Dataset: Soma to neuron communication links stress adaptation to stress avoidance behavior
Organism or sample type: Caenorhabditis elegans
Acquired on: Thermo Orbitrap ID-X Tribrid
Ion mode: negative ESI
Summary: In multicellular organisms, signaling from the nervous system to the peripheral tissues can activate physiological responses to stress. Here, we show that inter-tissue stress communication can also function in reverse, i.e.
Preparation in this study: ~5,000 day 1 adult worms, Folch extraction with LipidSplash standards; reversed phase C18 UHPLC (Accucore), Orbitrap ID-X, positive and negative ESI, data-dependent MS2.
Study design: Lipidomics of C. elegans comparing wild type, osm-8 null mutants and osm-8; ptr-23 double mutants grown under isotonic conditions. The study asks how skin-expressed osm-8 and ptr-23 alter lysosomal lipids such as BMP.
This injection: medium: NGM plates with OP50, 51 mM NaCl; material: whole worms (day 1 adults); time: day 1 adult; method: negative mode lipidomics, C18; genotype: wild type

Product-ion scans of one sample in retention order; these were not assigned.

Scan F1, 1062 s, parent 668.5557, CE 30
<peak_mz>241.217 253.217 270.244 302.271 337.347 365.349 366.364 382.368 383.353 384.358 408.386 424.381 426.395 438.394 607.588 608.590 632.598 650.606</peak_mz>
<int>20 23 13 6 34 10 5 22 100 7 11 6 65 53 9 40 6 10</int>

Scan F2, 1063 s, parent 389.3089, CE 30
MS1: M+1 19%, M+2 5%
<peak_mz>59.014</peak_mz>
<int>100</int>

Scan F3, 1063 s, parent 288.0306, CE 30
<peak_mz>59.014 185.963 203.973 227.973 228.981</peak_mz>
<int>100 5 11 18 5</int>

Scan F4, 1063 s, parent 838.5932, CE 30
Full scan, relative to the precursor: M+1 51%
<peak_mz>281.249 295.265 309.280 310.284 464.315 756.590</peak_mz>
<int>22 14 100 6 7 30</int>

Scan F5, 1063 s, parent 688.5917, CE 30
<peak_mz>80.917 103.482 166.120</peak_mz>
<int>100 71 78</int>

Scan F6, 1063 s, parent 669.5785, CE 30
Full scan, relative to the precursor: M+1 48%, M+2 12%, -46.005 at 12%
<peak_mz>241.217 337.349 338.351 364.360 365.360 366.365 367.364 383.356 384.357 426.395 427.398 438.395 439.403 577.571 579.588 607.583 608.587 609.593</peak_mz>
<int>9 13 20 10 20 14 11 35 44 14 28 12 23 8 10 11 23 100</int>

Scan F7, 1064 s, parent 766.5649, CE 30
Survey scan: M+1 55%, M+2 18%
<peak_mz>97.066 100.934 158.975 159.066</peak_mz>
<int>5 100 69 7</int>

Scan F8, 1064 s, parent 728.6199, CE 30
<peak_mz>121.029 281.249 668.621</peak_mz>
<int>100 7 17</int>

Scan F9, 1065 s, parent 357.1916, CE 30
<peak_mz>51.753 55.361 55.365 59.014 139.314 142.677 143.071 357.188</peak_mz>
<int>50 50 55 100 48 57 88 56</int>

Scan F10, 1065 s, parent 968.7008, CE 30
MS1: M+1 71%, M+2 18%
<peak_mz>141.017 177.197 323.200 646.612 664.630 826.679 848.665</peak_mz>
<int>100 12 15 19 17 23 30</int>

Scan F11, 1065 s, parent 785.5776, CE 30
<peak_mz>100.934 140.012 148.953 267.234 281.248 295.265 325.311</peak_mz>
<int>4 5 9 8 100 7 34</int>

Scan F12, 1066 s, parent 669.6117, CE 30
<peak_mz>223.207 224.210 250.227 322.321 339.345 364.358 365.363 366.364 367.368 577.562 579.583 607.588 608.589 609.593</peak_mz>
<int>4 7 5 5 5 6 19 17 8 7 10 12 20 100</int>

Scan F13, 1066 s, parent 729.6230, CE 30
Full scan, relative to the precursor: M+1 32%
<peak_mz>121.029 122.033 281.249 283.264</peak_mz>
<int>100 18 6 5</int>

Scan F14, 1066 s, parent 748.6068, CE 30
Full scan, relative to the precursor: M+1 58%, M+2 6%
<peak_mz>141.017</peak_mz>
<int>100</int>

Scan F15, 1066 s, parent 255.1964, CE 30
<peak_mz>110.051 139.123 141.042 175.902 255.199</peak_mz>
<int>12 11 12 13 100</int>

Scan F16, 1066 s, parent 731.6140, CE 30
<peak_mz>94.981 163.027 269.248 270.252 480.350</peak_mz>
<int>6 4 100 6 7</int>

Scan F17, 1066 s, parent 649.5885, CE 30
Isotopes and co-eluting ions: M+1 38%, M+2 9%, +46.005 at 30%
<peak_mz>122.937 201.769 209.257 295.823 364.361 431.352 606.581</peak_mz>
<int>25 27 25 28 71 25 100</int>

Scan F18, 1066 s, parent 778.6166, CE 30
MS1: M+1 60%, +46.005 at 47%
<peak_mz>127.077 141.017 171.102</peak_mz>
<int>6 100 6</int>

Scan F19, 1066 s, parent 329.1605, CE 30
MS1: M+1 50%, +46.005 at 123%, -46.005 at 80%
<peak_mz>52.981 59.014 143.071 156.990 329.162</peak_mz>
<int>41 87 48 35 100</int>

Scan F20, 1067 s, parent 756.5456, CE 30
<peak_mz>148.952 281.249 295.264 309.280 464.314 492.346</peak_mz>
<int>11 100 24 71 5 7</int>

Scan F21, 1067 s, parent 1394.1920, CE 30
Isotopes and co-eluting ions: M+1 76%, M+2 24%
<peak_mz>281.249 282.253 295.266 309.280 325.317 756.591 757.585</peak_mz>
<int>100 23 14 46 10 39 33</int>

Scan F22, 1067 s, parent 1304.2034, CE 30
<peak_mz>394.369 606.590 636.593 637.597 637.728 638.601</peak_mz>
<int>5 4 100 98 5 9</int>

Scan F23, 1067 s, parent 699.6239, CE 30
<peak_mz>253.217 396.383 397.388 408.385 409.389 603.591 637.596 638.605 639.607 640.616</peak_mz>
<int>6 8 9 5 8 4 6 15 100 5</int>

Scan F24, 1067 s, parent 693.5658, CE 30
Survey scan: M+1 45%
<peak_mz>81.419 87.009 109.219 253.413 328.329 461.631</peak_mz>
<int>68 100 65 85 82 92</int>

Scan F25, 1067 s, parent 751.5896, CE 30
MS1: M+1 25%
<peak_mz>87.009 112.985 113.989 145.050 692.517</peak_mz>
<int>7 100 6 17 4</int>

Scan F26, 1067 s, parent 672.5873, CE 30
<peak_mz>73.417 183.716 266.508 325.250 636.593 637.591</peak_mz>
<int>9 8 8 8 100 12</int>

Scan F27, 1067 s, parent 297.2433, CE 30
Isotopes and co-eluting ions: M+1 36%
<peak_mz>210.023 297.244</peak_mz>
<int>8 100</int>

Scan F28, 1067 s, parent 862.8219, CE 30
<peak_mz>168.043 255.198 255.232 606.582 787.680 788.673 789.681</peak_mz>
<int>23 6 46 8 9 100 13</int>

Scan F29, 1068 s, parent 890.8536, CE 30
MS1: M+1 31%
<peak_mz>168.044 209.155 283.264 284.267 606.579 607.586 636.600 817.678 818.684</peak_mz>
<int>19 8 100 49 7 14 34 38 10</int>

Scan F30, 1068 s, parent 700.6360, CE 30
<peak_mz>75.102 128.890 396.385 397.388 398.390 409.389 410.391 604.594 608.587 638.606 639.608 640.611 660.643</peak_mz>
<int>5 4 8 13 13 7 8 8 5 10 23 100 4</int>

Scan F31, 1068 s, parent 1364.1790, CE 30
<peak_mz>281.249 292.976 309.281 317.816 756.595</peak_mz>
<int>100 32 54 35 60</int>

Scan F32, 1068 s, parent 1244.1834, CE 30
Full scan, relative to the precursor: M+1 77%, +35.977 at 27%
<peak_mz>206.079 394.368 594.785 636.594 637.598</peak_mz>
<int>5 5 6 100 15</int>

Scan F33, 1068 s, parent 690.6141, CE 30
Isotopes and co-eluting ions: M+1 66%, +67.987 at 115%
<peak_mz>83.025 83.551 116.265 177.424 279.080</peak_mz>
<int>100 10 9 8 11</int>

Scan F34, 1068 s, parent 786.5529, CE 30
<peak_mz>140.012 148.952 253.218 267.233 281.249 282.253 295.264 325.311 339.328</peak_mz>
<int>5 43 7 12 100 4 16 30 5</int>

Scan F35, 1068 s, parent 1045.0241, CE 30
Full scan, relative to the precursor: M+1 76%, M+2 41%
<peak_mz>437.436 438.439 488.476 538.744 606.588 607.586</peak_mz>
<int>100 77 6 6 7 9</int>

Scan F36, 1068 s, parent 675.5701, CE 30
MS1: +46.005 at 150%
<peak_mz>97.352 151.757 637.593 646.637</peak_mz>
<int>56 51 100 59</int>

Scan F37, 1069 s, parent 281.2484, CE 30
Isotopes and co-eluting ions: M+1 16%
<peak_mz>53.534 281.249</peak_mz>
<int>1 100</int>

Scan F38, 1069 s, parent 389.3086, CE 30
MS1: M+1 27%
<peak_mz>59.014 232.728</peak_mz>
<int>100 4</int>

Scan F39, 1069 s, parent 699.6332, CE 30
<peak_mz>253.217 396.382 397.389 408.384 409.387 591.582 603.591 637.591 638.602 639.607 640.616</peak_mz>
<int>6 9 10 5 7 4 5 6 18 100 5</int>

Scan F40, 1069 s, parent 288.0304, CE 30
<peak_mz>59.014 185.964 203.973 227.973 228.982</peak_mz>
<int>100 5 9 16 5</int>

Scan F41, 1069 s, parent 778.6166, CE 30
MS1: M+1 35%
<peak_mz>141.017 142.020 143.036 173.046 173.083 230.089 340.031</peak_mz>
<int>99 13 38 100 13 11 11</int>

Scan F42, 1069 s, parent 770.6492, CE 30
<peak_mz>133.051 295.265 384.022 621.928 750.041</peak_mz>
<int>100 61 73 58 68</int>

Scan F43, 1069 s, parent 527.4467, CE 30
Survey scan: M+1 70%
<peak_mz>59.014 317.129 360.931 527.447</peak_mz>
<int>7 9 9 100</int>

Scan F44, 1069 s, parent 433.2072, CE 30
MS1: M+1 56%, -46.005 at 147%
<peak_mz>59.014 70.094 228.281 244.978</peak_mz>
<int>100 36 36 65</int>

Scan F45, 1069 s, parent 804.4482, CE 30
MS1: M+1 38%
<peak_mz>176.085 280.715 355.921 480.569 515.017 565.287 620.165</peak_mz>
<int>82 87 92 84 85 87 100</int>

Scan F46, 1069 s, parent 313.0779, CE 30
<peak_mz>59.014 91.022 137.825 259.901</peak_mz>
<int>22 100 10 9</int>

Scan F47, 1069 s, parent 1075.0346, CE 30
<peak_mz>143.857 437.437 636.593 637.601 899.078</peak_mz>
<int>9 13 100 12 12</int>

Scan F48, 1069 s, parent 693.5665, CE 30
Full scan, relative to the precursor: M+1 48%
<peak_mz>394.369 588.573 636.594</peak_mz>
<int>6 4 100</int>

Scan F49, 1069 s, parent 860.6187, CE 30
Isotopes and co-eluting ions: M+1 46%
<peak_mz>101.054 141.017 168.044 187.773 209.154 786.660 787.668</peak_mz>
<int>5 39 12 5 7 16 100</int>

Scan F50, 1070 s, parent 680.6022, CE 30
<peak_mz>72.993 73.749 144.663 637.595</peak_mz>
<int>100 25 26 96</int>

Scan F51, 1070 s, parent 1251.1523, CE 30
<peak_mz>156.259 231.126 262.574 847.235</peak_mz>
<int>93 93 100 85</int>

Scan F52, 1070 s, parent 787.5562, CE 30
<peak_mz>116.929 117.056 140.012 148.953 168.044 196.038 267.234 268.238 281.249 282.252 295.264 296.268 311.297 312.299 325.312 668.621</peak_mz>
<int>4 5 9 13 13 4 11 6 26 15 100 67 32 20 6 4</int>

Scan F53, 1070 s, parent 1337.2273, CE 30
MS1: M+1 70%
<peak_mz>160.021 185.852 383.348 668.617 669.620</peak_mz>
<int>15 13 14 100 16</int>

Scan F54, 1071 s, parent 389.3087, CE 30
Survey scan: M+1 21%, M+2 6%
<peak_mz>59.014 97.029 192.129 243.021</peak_mz>
<int>100 9 11 11</int>

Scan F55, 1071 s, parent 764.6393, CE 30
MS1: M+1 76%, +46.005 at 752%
<peak_mz>94.981 98.940 102.937 126.904 127.002 127.040 156.981 157.051 215.758 411.231</peak_mz>
<int>64 100 37 39 84 72 46 53 36 38</int>

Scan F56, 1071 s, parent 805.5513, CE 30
<peak_mz>105.230 745.535</peak_mz>
<int>53 100</int>

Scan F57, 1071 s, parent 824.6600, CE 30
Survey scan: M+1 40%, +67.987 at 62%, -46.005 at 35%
<peak_mz>143.072 203.016 235.004 271.160 277.220 305.251 339.329 342.854 629.502 805.073</peak_mz>
<int>58 22 21 18 23 100 28 18 19 24</int>

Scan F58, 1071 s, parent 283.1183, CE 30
<peak_mz>282.253 283.158 283.198 283.264</peak_mz>
<int>2 1 1 100</int>

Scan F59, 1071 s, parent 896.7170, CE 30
<peak_mz>159.901 227.094 259.118 630.542 668.622</peak_mz>
<int>37 90 90 42 100</int>

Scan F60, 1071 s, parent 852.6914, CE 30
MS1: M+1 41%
<peak_mz>107.358 121.954 188.928 215.092</peak_mz>
<int>31 30 34 100</int>
